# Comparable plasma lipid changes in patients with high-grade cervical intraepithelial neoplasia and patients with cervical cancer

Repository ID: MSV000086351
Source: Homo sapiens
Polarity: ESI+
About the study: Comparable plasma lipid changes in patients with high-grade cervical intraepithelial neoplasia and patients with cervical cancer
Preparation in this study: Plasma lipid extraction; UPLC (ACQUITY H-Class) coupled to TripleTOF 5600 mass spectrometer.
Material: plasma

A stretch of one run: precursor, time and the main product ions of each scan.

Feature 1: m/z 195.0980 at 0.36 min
Mass | Relative intensity
67.032 | 24
81.039 | 24
89.061 | 76
133.086 | 100

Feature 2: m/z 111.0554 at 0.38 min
Mass | Relative intensity
55.058 | 14
67.035 | 14
68.053 | 14
69.072 | 28
70.035 | 14
70.063 | 14
70.074 | 14
82.992 | 14
83.004 | 28
83.060 | 28
111.053 | 86
111.057 | 100

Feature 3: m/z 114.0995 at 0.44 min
Mass | Relative intensity
55.018 | 19
69.069 | 19
71.044 | 19
72.080 | 19
79.054 | 19
96.080 | 19
96.087 | 19
99.054 | 19
114.100 | 100

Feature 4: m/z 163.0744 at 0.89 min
Mass | Relative intensity
59.049 | 5
59.053 | 5
89.060 | 11
101.095 | 11
102.968 | 11
105.030 | 11
105.033 | 50
107.066 | 11
163.073 | 100
163.077 | 78

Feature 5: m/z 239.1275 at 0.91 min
Mass | Relative intensity
59.051 | 8
117.092 | 12
133.084 | 16
163.075 | 86
163.078 | 90
177.111 | 12
203.109 | 8
239.127 | 100

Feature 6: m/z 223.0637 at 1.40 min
Mass | Relative intensity
149.020 | 16
177.049 | 10
191.004 | 10
207.026 | 58
207.032 | 100
223.066 | 100

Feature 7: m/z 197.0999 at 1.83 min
Mass | Relative intensity
113.031 | 51
113.038 | 51
113.046 | 33
152.926 | 51
155.081 | 100

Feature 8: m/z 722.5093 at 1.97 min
Mass | Relative intensity
679.042 | 9
705.494 | 9
722.502 | 100
722.513 | 91

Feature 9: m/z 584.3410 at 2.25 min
Mass | Relative intensity
526.278 | 16
526.285 | 39
526.308 | 22
584.341 | 100

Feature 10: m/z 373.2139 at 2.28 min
Mass | Relative intensity
88.118 | 5
103.055 | 5
246.144 | 5
249.141 | 5
287.894 | 5
287.961 | 5
290.108 | 5
310.899 | 5
310.971 | 5
313.028 | 5
314.104 | 5
328.093 | 5
328.987 | 5
337.127 | 5
354.924 | 5
355.076 | 11
373.211 | 89
373.217 | 100

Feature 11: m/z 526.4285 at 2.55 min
Mass | Relative intensity
327.188 | 9
509.390 | 14
509.409 | 14
509.415 | 19
526.424 | 100
526.431 | 91

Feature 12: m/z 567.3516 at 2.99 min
Mass | Relative intensity
59.061 | 4
126.095 | 4
507.131 | 4
507.280 | 4
508.271 | 4
508.283 | 7
550.447 | 7
567.345 | 67
567.355 | 100

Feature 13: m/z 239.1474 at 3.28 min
Mass | Relative intensity
84.078 | 6
89.057 | 6
133.081 | 6
133.086 | 13
177.114 | 6
180.974 | 6
197.092 | 6
222.129 | 3
222.154 | 3
239.148 | 100

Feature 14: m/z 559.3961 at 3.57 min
Mass | Relative intensity
59.065 | 13
477.027 | 4
488.239 | 4
559.390 | 100
559.400 | 87

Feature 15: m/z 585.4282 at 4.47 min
Mass | Relative intensity
549.393 | 5
558.071 | 5
567.375 | 5
568.341 | 5
568.456 | 5
568.503 | 5
576.922 | 5
585.431 | 100

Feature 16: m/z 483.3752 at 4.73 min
Mass | Relative intensity
340.212 | 17
466.344 | 8
466.384 | 13
474.853 | 33
474.859 | 21
474.868 | 46
474.889 | 17
475.370 | 8
475.379 | 13
483.373 | 100
483.379 | 50

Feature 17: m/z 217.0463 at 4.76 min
Mass | Relative intensity
98.972 | 10
98.979 | 16
111.120 | 10
115.961 | 10
157.027 | 10
158.006 | 42
158.011 | 100
158.016 | 47
175.987 | 10
199.168 | 10
217.045 | 21

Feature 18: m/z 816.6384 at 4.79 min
Mass | Relative intensity
240.905 | 5
358.372 | 5
712.797 | 5
724.539 | 5
728.870 | 5
732.016 | 5
753.735 | 5
754.922 | 5
755.509 | 5
755.963 | 5
756.787 | 5
816.632 | 100
816.640 | 86
816.648 | 71

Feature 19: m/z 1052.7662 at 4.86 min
Mass | Relative intensity
153.091 | 7
756.853 | 7
928.703 | 7
929.065 | 7
929.681 | 7
931.224 | 7
931.724 | 7
946.332 | 7
948.794 | 7
948.872 | 7
952.667 | 7
958.664 | 7
1052.754 | 100
1052.768 | 61
1052.782 | 38

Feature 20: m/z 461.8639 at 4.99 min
Mass | Relative intensity
429.085 | 33
429.090 | 28
445.106 | 55
445.112 | 78
445.118 | 100
445.127 | 72
453.344 | 22
453.359 | 22
461.861 | 55
461.867 | 50

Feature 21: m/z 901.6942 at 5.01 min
Mass | Relative intensity
130.085 | 4
510.948 | 4
800.239 | 4
816.181 | 4
818.439 | 4
827.148 | 4
837.150 | 4
839.723 | 4
839.891 | 4
839.949 | 4
840.022 | 9
840.133 | 4
863.605 | 9
898.911 | 4
901.683 | 100
901.696 | 50

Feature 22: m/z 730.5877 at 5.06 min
Mass | Relative intensity
153.100 | 5
461.305 | 5
629.043 | 5
645.765 | 5
647.411 | 5
668.930 | 5
669.102 | 5
670.788 | 5
671.315 | 5
678.200 | 5
686.915 | 5
713.568 | 10
730.584 | 100
730.595 | 69

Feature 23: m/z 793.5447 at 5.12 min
Mass | Relative intensity
231.149 | 4
731.947 | 8
793.533 | 65
793.545 | 69
793.553 | 100

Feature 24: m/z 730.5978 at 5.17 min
Mass | Relative intensity
317.838 | 5
349.246 | 5
668.849 | 5
668.959 | 5
669.105 | 5
670.736 | 5
670.963 | 5
671.183 | 5
686.792 | 5
686.992 | 10
730.587 | 100
730.603 | 90

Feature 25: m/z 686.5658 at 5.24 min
Mass | Relative intensity
89.065 | 5
391.284 | 11
686.566 | 100
686.573 | 78

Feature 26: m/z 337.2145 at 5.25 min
Mass | Relative intensity
59.063 | 54
125.069 | 4
126.052 | 4
127.088 | 4
156.148 | 4
159.987 | 4
165.153 | 4
198.085 | 4
205.091 | 4
216.937 | 4
217.193 | 4
220.974 | 4
235.166 | 4
250.150 | 4
254.164 | 4
276.903 | 8
337.210 | 100
337.215 | 73

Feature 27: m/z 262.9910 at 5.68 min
Mass | Relative intensity
104.989 | 100
104.997 | 75
180.953 | 50
204.944 | 75

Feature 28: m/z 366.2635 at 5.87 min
Mass | Relative intensity
72.101 | 3
88.112 | 80
88.117 | 59
88.121 | 22
282.180 | 7
349.303 | 7
366.259 | 100

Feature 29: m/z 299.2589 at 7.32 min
Mass | Relative intensity
55.060 | 50
267.260 | 100
282.280 | 100

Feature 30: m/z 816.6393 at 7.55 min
Mass | Relative intensity
816.481 | 11
816.493 | 22
816.529 | 27
816.537 | 27
816.545 | 60
816.557 | 27
816.578 | 44
816.590 | 49
816.598 | 49
816.618 | 100
816.626 | 90
816.642 | 57
816.650 | 79
816.674 | 27
816.683 | 16
816.844 | 5
